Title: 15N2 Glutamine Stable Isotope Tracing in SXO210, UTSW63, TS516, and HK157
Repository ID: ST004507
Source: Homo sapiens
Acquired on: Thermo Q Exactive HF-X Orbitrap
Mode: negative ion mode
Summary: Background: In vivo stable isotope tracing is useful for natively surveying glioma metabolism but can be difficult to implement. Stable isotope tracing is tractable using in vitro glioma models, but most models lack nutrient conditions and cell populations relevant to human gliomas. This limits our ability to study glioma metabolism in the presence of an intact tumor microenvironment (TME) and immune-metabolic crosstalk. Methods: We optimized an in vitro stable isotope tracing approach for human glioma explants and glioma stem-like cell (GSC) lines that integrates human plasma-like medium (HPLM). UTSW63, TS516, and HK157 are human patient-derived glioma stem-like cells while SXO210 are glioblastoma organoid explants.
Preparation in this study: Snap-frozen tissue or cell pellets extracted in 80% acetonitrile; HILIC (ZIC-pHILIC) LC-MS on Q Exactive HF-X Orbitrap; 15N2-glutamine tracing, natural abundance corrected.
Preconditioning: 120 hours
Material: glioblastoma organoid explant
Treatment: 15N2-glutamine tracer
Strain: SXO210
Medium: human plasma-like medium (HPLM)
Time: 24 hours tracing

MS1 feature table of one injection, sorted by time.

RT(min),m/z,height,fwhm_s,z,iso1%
2.68,135.942,1.9e5,18,-,-
2.68,166.044,1.4e5,10,-,-
2.68,111.045,1.2e5,8,-,-
2.68,243.087,1.1e5,7,-,-
2.68,141.092,1.0e5,13,-,-
2.68,796.545,8.6e4,9,-,-
2.68,172.061,8.5e4,16,-,-
2.70,94.963,9.2e5,41,-,-
2.70,96.009,1.9e5,41,-,-
2.70,185.154,1.1e5,24,-,-
2.70,727.547,8.4e4,11,-,-
2.72,116.960,1.2e5,41,-,-
2.72,351.184,1.1e5,15,-,-
2.72,127.897,1.1e5,15,-,-
2.72,191.071,1.0e5,10,-,-
2.73,426.286,8.1e5,34,1,33
2.73,400.262,2.3e5,25,-,-
2.73,218.986,1.5e5,61,-,-
2.73,299.149,1.3e5,74,-,-
2.73,126.019,1.3e5,38,-,-
2.73,132.954,9.7e4,10,-,-
2.73,444.174,8.6e4,22,-,-
2.73,307.264,8.0e4,7,-,-
2.75,173.957,4.1e5,63,-,-
2.75,138.987,3.2e5,74,-,-
2.75,424.307,3.0e5,26,1,30
2.75,165.022,2.9e5,6,-,-
2.75,752.557,1.8e5,22,-,-
2.75,105.920,1.6e5,17,-,-
2.75,198.954,1.6e5,32,-,-
2.75,137.991,1.3e5,19,-,-
2.75,294.179,1.2e5,20,-,-
2.75,379.252,1.2e5,57,-,-
2.75,849.606,1.2e5,16,-,-
2.75,728.560,1.2e5,44,-,-
2.75,178.963,1.0e5,44,-,-
2.75,367.358,9.8e4,18,-,-
2.75,299.223,9.5e4,8,-,-
2.77,154.947,6.8e5,32,-,-
2.77,100.004,1.7e5,28,-,-
2.77,135.029,1.3e5,9,-,-
2.77,339.074,1.2e5,9,-,-
2.79,79.957,2.3e5,20,-,-
2.79,184.938,1.7e5,84,-,-
2.79,162.893,1.0e5,36,-,-
2.79,242.172,9.1e4,11,-,-
2.79,226.007,8.4e4,25,-,-
2.81,135.942,1.8e5,41,-,-
2.81,204.913,1.6e5,65,-,-
2.81,74.025,1.3e5,14,-,-
2.81,764.564,1.2e5,10,-,-
2.81,213.044,1.2e5,24,-,-
2.81,142.051,1.2e5,9,-,-
2.81,105.019,1.1e5,16,-,-
2.81,182.988,1.1e5,48,-,-
2.81,215.129,8.1e4,6,-,-
2.83,187.134,1.7e5,26,-,-
2.83,304.236,1.2e5,16,-,-
2.83,242.070,1.1e5,23,-,-
2.83,116.972,9.3e4,8,-,-
2.85,164.035,5.0e5,60,-,-
2.85,144.975,1.9e5,41,-,-
2.85,84.991,1.6e5,65,-,-
2.85,217.072,1.2e5,28,-,-
2.85,283.255,1.2e5,38,-,-
2.85,186.113,1.2e5,17,-,-
2.85,166.014,1.0e5,48,-,-
2.87,100.985,2.7e5,79,-,-
2.87,167.037,1.4e5,31,-,-
2.87,146.046,1.3e5,46,-,-
2.87,239.140,1.1e5,7,-,-
2.87,149.045,1.1e5,7,-,-
2.87,768.554,9.8e4,9,-,-
2.87,297.101,9.7e4,13,-,-
2.87,255.225,9.5e4,9,-,-
2.89,225.223,3.1e5,19,-,-
2.89,271.105,1.9e5,68,-,-
2.89,125.035,1.6e5,46,-,-
2.89,165.023,1.4e5,13,-,-
2.89,213.964,1.2e5,13,-,-
2.91,87.020,1.8e5,23,-,-
2.91,168.989,1.3e5,61,-,-
2.91,188.951,1.3e5,34,-,-
2.91,353.216,1.2e5,30,-,-
2.91,337.236,1.0e5,10,-,-
2.91,234.064,8.9e4,31,-,-
2.92,351.221,2.2e5,11,-,-
2.92,332.174,2.1e5,46,-,-
2.92,267.143,1.6e5,52,-,-
2.92,700.529,1.3e5,26,-,-
2.92,327.191,1.1e5,51,-,-
2.92,262.034,1.1e5,26,-,-
2.92,857.517,1.0e5,16,1,68
2.92,299.222,9.1e4,19,-,-
2.92,727.548,8.3e4,14,-,-
2.94,221.154,1.7e5,31,-,-
2.94,746.513,1.5e5,40,-,-
2.94,155.038,1.5e5,35,-,-
2.94,229.072,1.4e5,26,-,-
2.94,121.033,1.3e5,14,-,-
2.94,255.309,1.1e5,40,-,-
2.94,87.047,1.1e5,9,-,-
2.94,301.023,1.1e5,13,-,-
2.94,779.579,1.1e5,22,-,-
2.94,112.004,1.0e5,10,-,-
2.94,179.071,9.4e4,10,-,-
2.94,80.917,8.4e4,10,-,-
2.94,753.564,8.3e4,7,-,-
2.96,373.045,4.4e5,113,1,28
2.96,273.065,3.6e5,34,-,-
2.96,111.009,1.4e5,72,-,-
2.96,194.988,9.8e4,7,-,-
2.96,254.961,9.8e4,17,-,-
2.96,141.092,9.5e4,8,-,-
2.96,229.144,9.4e4,14,-,-
2.96,124.007,8.5e4,8,-,-
2.96,309.280,8.2e4,11,-,-
2.98,129.019,1.9e5,81,-,-
2.98,141.056,1.4e5,33,-,-
2.98,860.542,1.1e5,44,-,-
2.98,792.595,9.7e4,11,-,-
2.98,154.014,9.3e4,11,-,-
3.00,168.050,2.7e5,81,-,-
3.00,88.040,1.5e5,39,-,-
3.00,169.017,1.3e5,34,-,-
3.00,163.076,1.2e5,14,-,-
3.00,228.205,1.2e5,59,-,-
3.00,758.570,9.9e4,11,-,-
3.00,98.949,7.3e4,10,-,-
3.02,96.985,4.0e5,96,-,-
3.02,229.164,2.7e5,26,-,-
3.02,76.957,1.6e5,63,-,-
3.02,297.047,1.5e5,83,-,-
3.02,248.085,1.1e5,20,-,-
3.02,155.947,9.1e4,8,-,-
3.04,176.983,6.5e5,82,-,-
3.04,135.915,3.0e5,8,-,-
3.04,227.129,1.6e5,38,-,-
3.04,154.966,1.6e5,9,-,-
3.04,87.010,1.0e5,18,-,-
3.04,127.001,9.4e4,7,-,-
3.04,323.168,9.2e4,30,-,-
3.06,140.986,2.1e5,36,-,-
3.06,99.020,1.5e5,32,-,-
3.06,215.056,1.2e5,30,-,-
3.06,84.009,1.0e5,18,-,-
3.08,167.057,3.4e5,88,-,-
3.08,137.035,1.3e5,27,-,-
3.08,768.555,1.1e5,8,-,-
3.08,849.606,7.4e4,14,-,-
3.10,94.998,8.8e5,19,-,-
3.10,174.955,2.9e5,44,-,-
3.10,156.005,2.8e5,121,-,-
3.10,232.979,1.6e5,75,-,-
3.10,155.037,1.6e5,26,-,-
3.10,206.047,1.5e5,65,-,-
3.10,126.019,1.4e5,18,-,-
3.10,137.971,1.2e5,54,-,-
3.10,792.576,1.2e5,17,-,-
3.10,95.025,1.2e5,19,-,-
3.10,178.054,9.8e4,22,-,-
3.10,142.996,7.8e4,15,-,-
3.11,165.058,4.3e5,16,-,-
3.11,211.028,1.6e5,27,-,-
3.11,165.015,1.6e5,11,-,-
3.11,213.186,1.6e5,52,-,-
3.11,844.607,1.5e5,18,-,-
3.11,283.352,8.2e4,11,-,-
3.13,152.986,8.7e5,22,-,-
3.13,282.207,5.5e5,33,-,-
3.13,221.082,4.3e5,48,-,-
3.13,763.561,2.9e5,32,-,-
3.13,117.056,1.6e5,73,-,-
3.13,187.001,1.5e5,41,-,-
3.13,822.578,1.5e5,34,-,-
3.13,102.056,1.2e5,34,-,-
3.13,135.029,1.1e5,13,-,-
3.13,745.558,1.1e5,9,-,-
3.13,911.566,1.1e5,8,-,-
3.13,224.093,1.0e5,14,-,-
3.15,246.057,3.6e5,92,-,-
3.15,391.285,1.4e5,33,-,-
3.15,142.051,1.3e5,15,-,-
3.15,132.954,1.2e5,38,-,-
3.15,773.533,1.1e5,22,-,-
3.15,642.487,9.9e4,6,-,-
3.15,339.075,8.3e4,8,-,-
3.15,159.102,8.0e4,14,-,-
3.17,156.998,4.3e5,126,-,-
3.17,761.517,1.5e5,32,-,-
3.17,272.097,1.2e5,17,-,-
3.17,243.087,1.2e5,16,-,-
3.17,120.045,1.0e5,7,-,-
3.17,87.047,9.5e4,9,-,-
3.17,433.332,9.2e4,11,-,-
3.19,134.973,4.0e5,72,-,-
3.19,179.989,1.9e5,36,-,-
3.19,132.868,1.7e5,69,-,-
3.19,173.963,1.4e5,50,-,-
3.19,313.238,1.1e5,11,-,-
